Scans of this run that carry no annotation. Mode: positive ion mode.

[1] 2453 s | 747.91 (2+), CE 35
strong (>30%): 659.39 668.46
medium (5-30%): 536.83 575.40 579.40 609.95 618.90 645.59 650.67 654.45 724.91 921.55 973.61 1034.65 1149.72
weak (<5%): 554.74 611.88 634.42

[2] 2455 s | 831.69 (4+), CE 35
strong (>30%): 758.52 773.25 817.82 818.74 1001.87
medium (5-30%): 379.96 596.70 605.72 653.31 759.63 760.61 813.73 814.43 816.54 944.38 948.01 1058.18 1069.23

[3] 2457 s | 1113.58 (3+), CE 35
strong (>30%): 1201.35 1202.02 1437.69 1438.62
medium (5-30%): 932.56 938.65 951.35 958.92 998.65 1004.88 1038.43 1045.75 1095.83 1147.63 1203.95 1258.85 1428.98 1429.85

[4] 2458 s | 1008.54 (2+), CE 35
strong (>30%): 836.84 932.61 951.12 951.92 971.67 1045.74 1201.75
medium (5-30%): 758.56 845.53 933.70 942.45 972.65 991.01 991.87 1046.83 1084.66 1202.80 1314.89

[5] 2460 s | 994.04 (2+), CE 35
strong (>30%): 853.80 919.34 928.28 976.06 976.77 977.61 1385.88 1454.81 1472.87
medium (5-30%): 515.35 602.46 909.98 958.95 1157.56 1185.55 1204.41 1455.86 1473.86

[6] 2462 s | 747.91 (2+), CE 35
strong (>30%): 659.43 668.41
medium (5-30%): 575.27 579.33 618.98 645.60 650.68 654.47 725.18 921.63 973.65 1034.62 1149.71
weak (<5%): 487.42 609.89 611.90 707.59 730.21

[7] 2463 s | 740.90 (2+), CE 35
strong (>30%): 659.49 668.39
medium (5-30%): 536.95 566.55 575.46 579.36 610.04 611.66 618.85 645.57 650.58 654.41 722.21 723.14 724.90 921.60 1034.69 1149.62

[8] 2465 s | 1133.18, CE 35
strong (>30%): 1100.55 1114.38 1116.73
medium (5-30%): 960.85 984.54 1025.25 1026.08 1037.53 1081.73 1085.46 1107.65 1115.38

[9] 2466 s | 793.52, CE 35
strong (>30%): 692.58 735.90
medium (5-30%): 608.07 635.15 641.06 678.73 684.01 684.81 707.20 721.41 733.60 737.23 749.69 761.82 775.18 777.90

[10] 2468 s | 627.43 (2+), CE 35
strong (>30%): 535.68 608.39 609.17 610.12 618.73 728.70 841.65 979.57 1107.84
medium (5-30%): 501.38 513.21 526.50 554.84 567.92 570.98 581.34 591.01 617.96

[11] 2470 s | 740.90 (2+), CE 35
strong (>30%): 659.40 668.38
medium (5-30%): 536.72 575.39 579.46 609.88 618.86 626.59 645.57 650.66 654.41 665.80 721.85 722.75 725.18 731.21 921.59 1034.72

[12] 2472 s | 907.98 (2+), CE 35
strong (>30%): 760.38 1037.61 1038.64
medium (5-30%): 560.10 647.28 673.30 699.46 742.41 761.39 778.38 890.14 890.97 1150.65 1237.85 1324.86 1325.77
weak (<5%): 571.36 1151.83

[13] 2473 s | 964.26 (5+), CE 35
strong (>30%): 1203.84 1204.53
medium (5-30%): 746.90 903.32 904.08 946.43 1076.65 1147.78 1151.75 1152.39 1172.46 1309.15
weak (<5%): 918.66 1078.62 1083.65 1153.24 1241.96 1270.69

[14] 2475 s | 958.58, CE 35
strong (>30%): 940.62
medium (5-30%): 922.41 927.14
weak (<5%): 581.89 695.26 895.97 903.67 909.18 931.24 936.28 944.62 946.40

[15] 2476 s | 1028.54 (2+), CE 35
strong (>30%): 922.02 948.68 992.04 1007.14 1009.67 1010.58 1049.56 1079.17 1131.09 1233.73 1237.23 1239.29 1381.59 1388.52 1699.77
medium (5-30%): 980.48 1155.62 1311.31

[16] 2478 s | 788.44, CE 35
strong (>30%): 639.31 657.29
medium (5-30%): 411.24 471.22 524.16 558.33 769.92 770.68
weak (<5%): 429.18 540.35 544.16 546.24 593.27 611.35 621.61 629.21 752.22 756.35

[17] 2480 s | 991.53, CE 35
strong (>30%): 901.47 961.21 963.42 977.55
medium (5-30%): 723.24 869.14 921.08 950.26 959.84 962.45 964.50 966.66 973.05 974.01 975.17 978.83 979.44 980.53

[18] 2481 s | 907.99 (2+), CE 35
strong (>30%): 1037.70 1038.65
medium (5-30%): 673.34 699.52 742.25 760.48 761.46 778.32 890.63 1150.63 1237.64 1324.74 1325.73
weak (<5%): 560.30 629.43 647.42 889.31 1098.67

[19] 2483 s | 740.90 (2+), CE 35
strong (>30%): 659.47 668.43
medium (5-30%): 517.87 536.74 575.63 579.35 609.97 618.92 626.90 645.60 650.32 651.03 654.48 722.14 723.14 724.95 1034.64 1149.49

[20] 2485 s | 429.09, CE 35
strong (>30%): 341.05
medium (5-30%): 318.92 358.76 410.44 411.20
weak (<5%): 209.01 357.68 428.97

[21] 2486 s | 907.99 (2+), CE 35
strong (>30%): 1037.71 1038.67
medium (5-30%): 560.17 571.28 629.25 647.34 673.31 699.34 742.28 760.40 761.55 778.43 889.58 890.46 1037.10 1150.71 1324.86 1325.76

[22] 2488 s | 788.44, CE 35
strong (>30%): 639.38 657.25
medium (5-30%): 411.05 471.25 507.27 524.07 611.52 638.64 692.33 728.63 752.24 756.22 757.04 769.89 770.63 779.12
weak (<5%): 622.18 629.26

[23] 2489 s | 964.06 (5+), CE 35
strong (>30%): 903.56 1152.09 1203.92 1204.58
medium (5-30%): 911.02 934.76 938.10 945.35 946.65 1076.82 1147.89 1172.38 1189.66 1205.27 1241.65 1242.35 1270.95 1308.74

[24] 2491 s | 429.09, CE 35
strong (>30%): 341.03
medium (5-30%): 319.04 358.77 410.37 411.06
weak (<5%): 357.90

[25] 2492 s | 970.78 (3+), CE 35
strong (>30%): 612.15 629.25 710.70 856.78 925.27 926.65 927.57 949.76 952.43 953.52 954.35 955.56 956.50 1059.64 1100.02 1204.78 1368.71 1369.76

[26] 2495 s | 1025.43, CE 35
strong (>30%): 782.12 857.77 968.76 984.28 993.76 1007.51
medium (5-30%): 938.48 964.05 969.42 975.82 1005.20 1009.35 1010.41

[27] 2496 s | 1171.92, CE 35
strong (>30%): 968.50 969.16 975.84 1025.54 1089.01 1101.66 1102.41 1133.17 1139.11 1142.36 1145.38 1153.06 1153.88
medium (5-30%): 834.90

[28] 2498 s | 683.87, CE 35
strong (>30%): 586.99
medium (5-30%): 563.04 572.34 598.37 608.15 624.78 634.79 637.27 640.63 645.97 646.63 648.06 654.01 656.87 665.56 666.35 671.83

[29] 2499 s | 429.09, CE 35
strong (>30%): 341.13
medium (5-30%): 358.50 410.36 411.07
weak (<5%): 318.98

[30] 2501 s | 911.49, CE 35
strong (>30%): 879.39
medium (5-30%): 389.28 768.96 775.29 782.23 837.07 837.73 846.85 857.96 863.66 876.77 880.43 881.37 890.82 892.54 893.37 894.30 895.25

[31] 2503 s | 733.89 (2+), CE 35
strong (>30%): 659.41 668.37
medium (5-30%): 536.72 554.56 575.34 579.42 609.90 611.72 618.89 620.50 645.65 650.73 654.36 669.03 921.50 973.54 1034.61 1149.65

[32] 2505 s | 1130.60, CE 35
strong (>30%): 1114.50
medium (5-30%): 901.81 984.64 1008.55 1017.57 1037.94 1085.64 1095.60 1098.31 1108.91 1109.85 1111.57 1116.97

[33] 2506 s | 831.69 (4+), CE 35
strong (>30%): 758.56 773.47 818.52 1001.80 1058.23
medium (5-30%): 605.66 653.22 759.50 760.78 780.78 798.47 813.65 814.50 816.74 819.19 944.28 1060.66 1069.39

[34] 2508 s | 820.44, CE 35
strong (>30%): 769.62
medium (5-30%): 586.92 608.20 640.96 684.05 767.43 775.57 782.15 783.50
weak (<5%): 656.50 774.91 784.68 801.59 802.40 803.18

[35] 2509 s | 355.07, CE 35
strong (>30%): 267.02
medium (5-30%): 285.01 337.06 339.15

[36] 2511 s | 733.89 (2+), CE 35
strong (>30%): 659.48 668.45
medium (5-30%): 575.46 579.32 602.70 609.96 611.97 618.90 620.26 645.36 650.58 654.45 669.15 715.27 716.21 921.56 1034.59 1149.71

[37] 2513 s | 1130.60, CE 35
strong (>30%): 1098.32 1114.45
medium (5-30%): 723.06 901.22 961.31 978.99 1017.28 1037.89 1078.61 1085.57 1094.10 1095.90 1111.81 1116.73

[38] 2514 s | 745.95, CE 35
strong (>30%): 586.92 684.18
medium (5-30%): 598.73 608.05 635.17 641.09 646.27 685.10 694.49 696.59 697.96 698.87 727.66
weak (<5%): 707.83 709.67

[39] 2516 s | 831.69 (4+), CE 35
strong (>30%): 758.46 773.03 814.18 816.22 818.75 881.93 1001.66 1002.31 1058.48 1069.33
medium (5-30%): 605.54 653.65 759.49 760.38 816.88 818.07 1108.62 1240.54

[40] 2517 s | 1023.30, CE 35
strong (>30%): 782.32 922.75 968.93 991.34
medium (5-30%): 837.06 858.26 938.55 939.88 944.02 964.06 975.87 989.10 1000.86 1005.08 1008.04 1009.41

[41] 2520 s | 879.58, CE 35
strong (>30%): 692.44 840.92 856.76
medium (5-30%): 721.52 808.06 824.36 837.06 838.24 854.65 863.32 867.48

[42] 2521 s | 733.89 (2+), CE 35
strong (>30%): 659.40 668.52
medium (5-30%): 575.45 579.34 609.89 618.94 620.47 645.57 650.73 654.46 715.11 716.16 757.40 822.46 921.62 973.69 1034.58 1149.74

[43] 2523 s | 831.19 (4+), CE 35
strong (>30%): 758.52 760.72 773.24 814.40 816.73 818.75 1001.68 1002.37 1058.41
medium (5-30%): 379.95 605.44 662.28 759.73 813.16 817.99 944.10 1069.59 1284.07

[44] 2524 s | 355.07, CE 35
strong (>30%): 267.05
medium (5-30%): 284.88 337.05
weak (<5%): 339.06

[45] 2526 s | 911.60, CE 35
strong (>30%): 837.10 879.37
medium (5-30%): 775.10 782.12 782.84 875.52 877.13 880.24 885.02 890.68 891.83 892.94 893.71 894.65 895.68 897.07

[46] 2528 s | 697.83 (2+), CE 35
strong (>30%): 578.41 725.55 1100.65
medium (5-30%): 214.11 295.24 322.23 450.39 557.26 666.18 670.27 679.11 680.13 817.40 838.60 945.48 953.65 1073.52 1101.75

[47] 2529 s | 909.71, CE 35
strong (>30%): 782.14 879.37 895.09
medium (5-30%): 703.72 775.33 782.94 836.63 837.31 857.84 877.10 882.83 891.44 892.46 893.90 895.81

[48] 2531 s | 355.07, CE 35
strong (>30%): 267.10
medium (5-30%): 284.88 337.15
weak (<5%): 336.49 339.23

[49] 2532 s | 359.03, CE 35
strong (>30%): 340.96
medium (5-30%): 269.02 270.04 271.02 314.98 327.05
weak (<5%): 245.09 268.00 287.27 299.08 301.10 318.00 331.13 338.37 339.23 342.02 342.85 358.93

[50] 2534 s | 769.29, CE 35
strong (>30%): 500.42 556.90 572.17 587.00 613.46 654.18 656.64 686.70 697.78 703.87 737.15 744.42 750.43 751.38 757.11 759.79

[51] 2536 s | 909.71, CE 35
strong (>30%): 837.06 879.37 895.12
medium (5-30%): 572.38 775.43 782.06 782.80 787.73 857.76 876.83 883.07 891.07 892.84 895.95

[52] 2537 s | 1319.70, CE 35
strong (>30%): 952.69 1037.80 1176.55 1196.20 1256.52 1257.93 1297.58 1300.14
medium (5-30%): 1017.95 1025.68 1201.58 1276.20 1293.39

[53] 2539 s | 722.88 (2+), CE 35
strong (>30%): 648.24 704.18 841.30
medium (5-30%): 598.83 607.36 608.00 608.86 657.03 657.64 663.13 705.14 734.26 828.82 840.37 842.62 843.62 857.17 966.64

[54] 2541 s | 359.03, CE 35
strong (>30%): 341.05
medium (5-30%): 269.04 270.07 271.11 301.25 327.07 340.41
weak (<5%): 211.13 245.25 268.03 299.15 313.25 315.10 317.90 322.80 331.02 339.40 342.07

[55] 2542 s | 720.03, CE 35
strong (>30%): 504.48 602.38 603.05 605.86 635.78 653.01 678.64 692.39 702.14 704.41
medium (5-30%): 587.18 660.95 702.94

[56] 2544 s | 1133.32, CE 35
strong (>30%): 1100.69 1116.80
medium (5-30%): 846.96 904.43 979.08 980.52 984.23 993.26 1086.18 1095.93 1109.66 1110.56 1112.73 1113.95 1114.67 1117.90

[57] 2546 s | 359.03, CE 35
strong (>30%): 341.11
medium (5-30%): 245.05 268.99 270.01 271.10 318.02 326.97 340.37 342.31 358.69
weak (<5%): 211.12 268.00 287.12 301.17 315.00 330.29 331.26 339.13

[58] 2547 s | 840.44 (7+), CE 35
strong (>30%): 758.60 759.51 770.89 783.18 807.86 821.74 823.89 825.93 826.78 923.21 930.79 942.85 949.99 951.98 964.59 966.02 978.87
medium (5-30%): 808.64

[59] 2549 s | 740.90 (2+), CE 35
strong (>30%): 659.53 668.34
medium (5-30%): 518.16 536.45 575.64 587.00 593.39 618.92 645.50 654.48 684.08 704.97 721.42 722.37 723.33 725.07 769.76 783.52

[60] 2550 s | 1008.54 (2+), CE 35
strong (>30%): 836.79 932.61 951.28 971.61 990.47 991.46 993.90 1045.69 1078.95 1201.93
medium (5-30%): 963.41 977.86 979.17 989.55 1089.68 1090.47 1119.20 1224.58

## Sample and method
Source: Homo sapiens
Mass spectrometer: Thermo LTQ XL
Study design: In-gel proteomic characterization of pooled exercise-induced sweat to deepen coverage of the sweat protein content. Pooled sweat was separated on two SDS-PAGE gels with different loading (peptide-based vs protein-based), and gel slices were analysed.
Preparation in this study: Sweat pooled, frozen, lyophilized; SDS-PAGE in 2 gels (175 ug peptides or 2 ug protein), slices excised, in-gel digested, reversed-phase nanoLC-MS/MS (Easy-Spray PepMap) on LTQ XL.
Material: sweat
Fraction: gel slice P
Method: gel loaded with 2ug_Protein
Treatment: exercise on treadmill
Project: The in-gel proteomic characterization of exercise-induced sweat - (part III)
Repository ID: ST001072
